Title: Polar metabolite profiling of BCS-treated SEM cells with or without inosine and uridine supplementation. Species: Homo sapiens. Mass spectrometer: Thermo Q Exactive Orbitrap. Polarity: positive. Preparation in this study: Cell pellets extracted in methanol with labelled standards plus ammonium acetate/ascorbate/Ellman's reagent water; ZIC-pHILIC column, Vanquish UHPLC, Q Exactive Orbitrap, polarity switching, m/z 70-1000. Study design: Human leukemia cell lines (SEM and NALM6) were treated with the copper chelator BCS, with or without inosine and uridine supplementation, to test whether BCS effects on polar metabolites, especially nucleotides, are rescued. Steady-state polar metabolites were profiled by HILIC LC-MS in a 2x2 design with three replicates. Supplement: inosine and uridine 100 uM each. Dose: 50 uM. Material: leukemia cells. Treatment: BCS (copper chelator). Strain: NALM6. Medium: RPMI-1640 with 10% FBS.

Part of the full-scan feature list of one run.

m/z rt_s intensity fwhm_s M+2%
618.573 663 8.9e4 22 -
400.305 663 8.6e4 83 -
247.045 663 7.5e4 19 -
495.096 663 6.8e4 11 -
502.243 663 5.7e4 25 -
166.065 663 5.3e4 9 -
163.050 663 4.9e4 7 -
225.072 664 4.9e5 63 -
118.079 664 4.1e5 60 -
617.822 664 3.9e5 56 -
164.067 664 3.7e5 22 -
619.166 664 2.3e5 14 -
156.991 664 1.9e5 15 -
125.038 664 1.0e5 22 -
301.991 664 8.3e4 16 -
115.964 664 6.0e4 7 -
154.086 664 6.0e4 20 -
190.035 665 5.3e5 92 -
195.025 665 4.2e5 15 -
590.089 665 2.5e5 14 -
236.051 665 1.4e5 14 -
348.056 665 1.2e5 41 -
270.002 665 8.7e4 14 -
157.989 665 8.6e4 11 -
371.315 665 6.6e4 15 -
243.050 665 6.1e4 13 -
277.103 666 6.3e5 15 -
175.144 666 4.6e5 20 -
259.092 666 2.4e5 14 -
231.061 666 1.5e5 55 -
228.975 666 1.3e5 14 -
823.427 666 9.6e4 19 -
310.087 666 8.9e4 11 -
158.986 666 8.5e4 13 -
286.055 666 8.4e4 52 -
445.035 666 7.2e4 9 -
124.041 666 7.0e4 13 -
258.060 666 6.0e4 11 -
706.368 667 2.8e5 33 -
617.696 667 2.1e5 34 -
340.088 667 1.5e5 19 -
613.158 667 1.1e5 13 -
147.029 667 9.1e4 66 -
184.061 667 8.8e4 14 -
202.071 667 8.4e4 15 -
183.102 667 6.4e4 144 -
322.295 667 5.7e4 39 -
100.039 667 5.7e4 12 -
618.198 668 3.7e5 52 -
300.068 668 1.1e5 11 -
279.090 668 9.1e4 12 -
166.050 668 6.1e4 15 -
368.315 668 5.5e4 9 -
200.128 668 5.3e4 20 -
270.058 670 8.1e5 12 -
230.066 670 7.0e5 13 -
706.081 670 3.2e5 36 -
286.032 670 1.6e5 12 -
212.055 670 1.5e5 13 -
454.096 670 1.0e5 14 -
117.114 670 9.3e4 19 -
135.102 670 6.2e4 20 -
161.165 670 6.0e4 38 -
467.996 670 5.6e4 12 -
306.129 671 1.1e5 11 -
823.595 671 1.0e5 11 -
324.092 671 6.1e4 7 -
252.987 671 5.3e4 11 -
278.087 672 8.7e5 15 -
409.077 672 2.4e5 28 -
455.021 672 6.3e4 13 -
134.118 672 6.2e4 11 -
147.080 672 5.5e4 24 -
305.268 672 5.5e4 15 -
117.102 672 5.5e4 14 -
170.081 672 5.3e4 12 -
427.087 673 4.9e5 18 -
411.113 673 1.3e5 26 -
188.116 673 1.3e5 13 -
188.128 673 6.9e4 160 -
415.028 673 6.8e4 13 -
312.126 673 6.3e4 7 -
227.212 673 5.4e4 15 -
410.073 674 8.5e5 25 -
245.077 674 6.9e5 14 -
249.072 674 5.1e5 13 -
340.028 674 8.7e4 40 -
375.223 674 7.4e4 11 -
124.039 674 6.9e4 185 -
285.069 674 6.9e4 6 -
432.042 674 6.7e4 14 -
328.109 674 6.0e4 13 -
333.021 674 5.6e4 11 -
433.039 675 2.6e5 18 -
429.087 677 2.6e5 21 -
277.055 677 2.1e5 19 -
142.939 677 1.6e5 14 -
274.055 677 1.6e5 15 -
164.921 677 7.0e4 7 -
262.888 677 5.5e4 7 -
